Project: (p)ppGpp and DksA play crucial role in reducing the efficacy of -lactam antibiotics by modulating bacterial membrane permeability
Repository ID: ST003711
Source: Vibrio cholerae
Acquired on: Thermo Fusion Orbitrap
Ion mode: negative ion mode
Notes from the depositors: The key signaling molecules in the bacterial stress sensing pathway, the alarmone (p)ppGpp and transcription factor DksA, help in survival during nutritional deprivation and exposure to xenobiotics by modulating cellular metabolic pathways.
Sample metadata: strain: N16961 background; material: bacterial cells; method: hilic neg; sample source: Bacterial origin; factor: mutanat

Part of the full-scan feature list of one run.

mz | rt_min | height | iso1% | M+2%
180.0877 | 9.00 | 6.5e3 | - | -
354.8412 | 9.00 | 5.9e3 | - | -
158.0821 | 9.00 | 5.4e3 | - | -
123.0086 | 9.03 | 5.4e3 | - | -
404.7472 | 9.03 | 4.7e3 | - | -
410.7687 | 9.03 | 4.6e3 | - | -
311.1689 | 9.09 | 3.2e4 | - | -
176.9810 | 9.09 | 5.7e3 | - | -
238.8011 | 9.09 | 5.1e3 | - | -
240.7983 | 9.09 | 4.7e3 | - | -
86.0245 | 9.12 | 4.7e3 | - | -
362.9380 | 9.15 | 5.8e3 | - | -
135.0309 | 9.15 | 5.6e3 | - | -
224.7904 | 9.15 | 4.9e3 | - | -
506.8055 | 9.18 | 6.8e3 | - | -
127.0763 | 9.18 | 6.4e3 | - | -
161.9445 | 9.18 | 6.0e3 | - | -
134.0471 | 9.21 | 3.5e4 | - | -
202.0263 | 9.21 | 7.9e3 | - | -
486.8156 | 9.21 | 5.0e3 | - | -
388.8384 | 9.21 | 4.8e3 | - | -
334.8384 | 9.24 | 9.9e3 | - | -
490.9148 | 9.24 | 9.7e3 | - | -
370.8151 | 9.30 | 1.1e4 | - | -
136.9414 | 9.33 | 5.8e3 | - | -
402.7557 | 9.33 | 5.6e3 | - | -
502.7898 | 9.33 | 4.9e3 | - | -
254.8907 | 9.36 | 7.3e3 | - | -
416.8413 | 9.36 | 7.2e3 | - | -
322.8015 | 9.36 | 4.7e3 | - | -
228.8481 | 9.39 | 1.0e4 | - | -
164.0208 | 9.39 | 6.2e3 | - | -
548.8159 | 9.42 | 1.3e4 | - | -
458.9096 | 9.42 | 6.8e3 | - | -
412.9574 | 9.42 | 5.8e3 | - | -
622.7493 | 9.45 | 5.4e3 | - | -
132.0202 | 9.45 | 4.6e3 | - | -
171.1026 | 9.48 | 3.4e4 | 13 | -
123.9019 | 9.48 | 1.1e4 | - | -
590.7495 | 9.48 | 5.2e3 | - | -
426.8008 | 9.48 | 4.6e3 | - | -
476.8626 | 9.48 | 4.6e3 | - | -
101.0242 | 9.51 | 4.7e4 | - | -
474.8834 | 9.51 | 1.2e4 | - | -
624.7462 | 9.51 | 5.3e3 | - | -
141.0555 | 9.51 | 5.1e3 | - | -
492.7719 | 9.51 | 4.7e3 | - | -
336.9712 | 9.51 | 4.6e3 | - | -
147.0297 | 9.54 | 4.6e3 | - | -
210.9316 | 9.54 | 4.6e3 | - | -
134.0471 | 9.57 | 3.5e4 | - | -
325.1845 | 9.57 | 2.2e4 | - | -
87.0449 | 9.57 | 6.8e3 | - | -
223.0824 | 9.57 | 5.8e3 | - | -
151.0512 | 9.57 | 4.6e3 | - | -
112.0232 | 9.60 | 6.6e3 | - | -
265.1481 | 9.60 | 5.9e3 | - | -
240.7982 | 9.60 | 4.6e3 | - | -
162.9398 | 9.62 | 6.4e3 | - | -
322.7442 | 9.62 | 5.5e3 | - | -
98.9667 | 9.65 | 5.1e4 | - | -
328.8174 | 9.65 | 1.1e4 | - | -
279.2331 | 9.65 | 6.5e3 | - | -
326.1879 | 9.65 | 5.6e3 | - | -
127.0011 | 9.68 | 4.6e4 | - | -
299.0026 | 9.68 | 5.8e3 | - | -
101.0242 | 9.71 | 5.0e4 | - | -
115.0399 | 9.71 | 3.6e4 | - | -
352.8678 | 9.71 | 6.1e3 | - | -
348.7864 | 9.74 | 5.2e3 | - | -
257.2399 | 9.74 | 4.8e3 | - | -
134.0358 | 9.77 | 5.9e3 | - | -
426.7942 | 9.80 | 8.3e3 | - | -
125.9001 | 9.80 | 5.8e3 | - | -
135.0309 | 9.80 | 5.3e3 | - | -
137.9177 | 9.80 | 4.7e3 | - | -
173.0818 | 9.80 | 4.6e3 | - | -
98.9667 | 9.83 | 4.9e4 | - | -
157.1233 | 9.83 | 3.1e4 | - | -
410.8263 | 9.83 | 5.9e3 | - | -
130.9571 | 9.86 | 5.2e3 | - | -
99.0086 | 9.89 | 8.0e3 | - | -
135.0310 | 9.92 | 5.8e3 | - | -
622.7497 | 9.95 | 5.3e3 | - | -
490.8314 | 9.95 | 5.3e3 | - | -
134.8649 | 9.98 | 4.8e3 | - | -
466.8703 | 10.01 | 1.0e4 | - | -
566.7697 | 10.01 | 5.4e3 | - | -
400.7579 | 10.01 | 5.2e3 | - | -
526.7690 | 10.04 | 7.0e3 | - | -
272.8381 | 10.04 | 6.2e3 | - | -
346.9283 | 10.04 | 5.0e3 | - | -
115.0399 | 10.10 | 3.6e4 | - | -
297.1532 | 10.10 | 1.6e4 | - | -
339.2001 | 10.10 | 6.7e3 | - | -
98.9667 | 10.13 | 5.1e4 | - | -
110.8988 | 10.13 | 4.1e4 | - | -
157.0511 | 10.13 | 5.1e3 | - | -
274.8542 | 10.13 | 4.8e3 | - | -
344.8487 | 10.21 | 9.9e3 | - | -
180.8399 | 10.21 | 8.7e3 | - | -
269.2124 | 10.27 | 2.4e4 | - | -
410.7686 | 10.27 | 5.2e3 | - | -
420.7214 | 10.27 | 4.7e3 | - | -
158.9700 | 10.30 | 3.4e4 | - | -
490.7740 | 10.30 | 6.7e3 | - | -
99.0449 | 10.30 | 5.5e3 | - | -
85.0293 | 10.30 | 5.1e3 | - | -
113.0606 | 10.30 | 4.7e3 | - | -
326.1108 | 10.33 | 6.3e3 | - | -
506.7481 | 10.33 | 6.2e3 | - | -
306.7702 | 10.33 | 5.2e3 | - | -
272.9697 | 10.33 | 4.9e3 | - | -
201.0255 | 10.36 | 4.8e4 | - | -
121.0391 | 10.36 | 6.4e3 | - | -
460.7972 | 10.36 | 6.0e3 | - | -
380.8895 | 10.39 | 4.8e3 | - | -
106.0409 | 10.42 | 2.0e4 | - | -
136.9225 | 10.45 | 6.1e3 | - | -
624.7464 | 10.48 | 6.2e3 | - | -
238.8011 | 10.48 | 5.7e3 | - | -
230.8455 | 10.48 | 4.6e3 | - | -
107.0249 | 10.51 | 5.6e3 | - | -
121.0405 | 10.51 | 4.7e3 | - | -
134.0471 | 10.57 | 3.5e4 | - | -
404.8124 | 10.57 | 6.3e3 | - | -
133.9496 | 10.57 | 5.2e3 | - | -
588.7511 | 10.60 | 7.6e3 | - | -
566.7877 | 10.60 | 7.3e3 | - | -
167.0712 | 10.60 | 5.0e3 | - | -
161.0454 | 10.63 | 9.8e3 | - | -
240.7982 | 10.63 | 5.1e3 | - | -
221.0667 | 10.63 | 5.1e3 | - | -
114.0559 | 10.63 | 5.0e3 | - | -
640.7205 | 10.63 | 4.6e3 | - | -
127.0399 | 10.65 | 6.4e3 | - | -
118.9516 | 10.65 | 4.7e3 | - | -
163.0399 | 10.71 | 6.2e3 | - | -
135.0310 | 10.74 | 5.8e3 | - | -
236.8612 | 10.77 | 1.0e4 | - | -
265.1481 | 10.77 | 5.0e3 | - | -
127.0011 | 10.80 | 3.6e4 | - | -
155.0713 | 10.83 | 6.2e3 | - | -
426.8008 | 10.83 | 5.1e3 | - | -
648.7909 | 10.83 | 5.0e3 | - | -
157.0515 | 10.86 | 4.9e3 | - | -
372.8312 | 10.89 | 5.0e3 | - | -
446.7635 | 10.89 | 4.7e3 | - | -
180.8400 | 10.92 | 8.2e3 | - | -
134.9444 | 10.92 | 7.5e3 | - | -
470.7898 | 10.92 | 6.0e3 | - | -
158.9700 | 10.95 | 3.6e4 | - | -
392.8803 | 10.95 | 2.8e4 | - | -
444.8233 | 10.95 | 7.0e3 | - | -
662.7673 | 10.95 | 5.3e3 | - | -
404.8124 | 10.95 | 4.9e3 | - | -
228.0083 | 10.95 | 4.7e3 | - | -
370.8907 | 10.98 | 7.4e3 | - | -
87.0198 | 10.98 | 6.1e3 | - | -
127.0011 | 11.01 | 3.5e4 | - | -
392.7971 | 11.01 | 5.5e3 | - | -
125.8997 | 11.04 | 5.2e3 | - | -
114.0559 | 11.04 | 4.9e3 | - | -
82.0296 | 11.04 | 4.8e3 | - | -
622.7501 | 11.07 | 4.6e3 | - | -
312.8488 | 11.10 | 5.8e3 | - | -
127.0011 | 11.13 | 3.8e4 | - | -
248.8115 | 11.13 | 1.0e4 | - | -
132.0565 | 11.13 | 5.0e3 | - | -
135.0310 | 11.16 | 6.0e3 | - | -
508.7458 | 11.21 | 4.9e3 | - | -
382.8865 | 11.21 | 4.6e3 | - | -
185.1183 | 11.24 | 1.6e4 | - | -
130.0872 | 11.27 | 2.1e4 | - | -
210.9316 | 11.27 | 5.8e3 | - | -
132.0202 | 11.27 | 4.8e3 | - | -
224.7904 | 11.30 | 5.8e3 | - | -
215.0099 | 11.33 | 7.6e3 | - | -
670.8378 | 11.33 | 6.9e3 | - | -
662.7673 | 11.33 | 5.5e3 | - | -
117.9546 | 11.33 | 4.8e3 | - | -
604.7826 | 11.36 | 4.9e3 | - | -
339.2002 | 11.36 | 4.8e3 | - | -
318.9218 | 11.36 | 4.6e3 | - | -
468.8679 | 11.39 | 6.1e3 | - | -
530.7926 | 11.39 | 5.1e3 | - | -
238.8011 | 11.42 | 4.7e3 | - | -
550.8138 | 11.45 | 9.4e3 | - | -
155.0461 | 11.45 | 6.5e3 | - | -
686.8117 | 11.45 | 5.8e3 | - | -
230.8455 | 11.45 | 5.5e3 | - | -
101.0242 | 11.51 | 5.1e4 | - | -
98.9667 | 11.54 | 5.3e4 | - | -
522.7794 | 11.54 | 5.2e3 | - | -
112.0515 | 11.54 | 4.8e3 | - | -
115.0399 | 11.57 | 4.0e4 | - | -
122.0358 | 11.57 | 7.5e3 | - | -
148.0515 | 11.57 | 4.6e3 | - | -
352.8677 | 11.63 | 5.4e3 | - | -
160.9681 | 11.63 | 4.6e3 | - | -
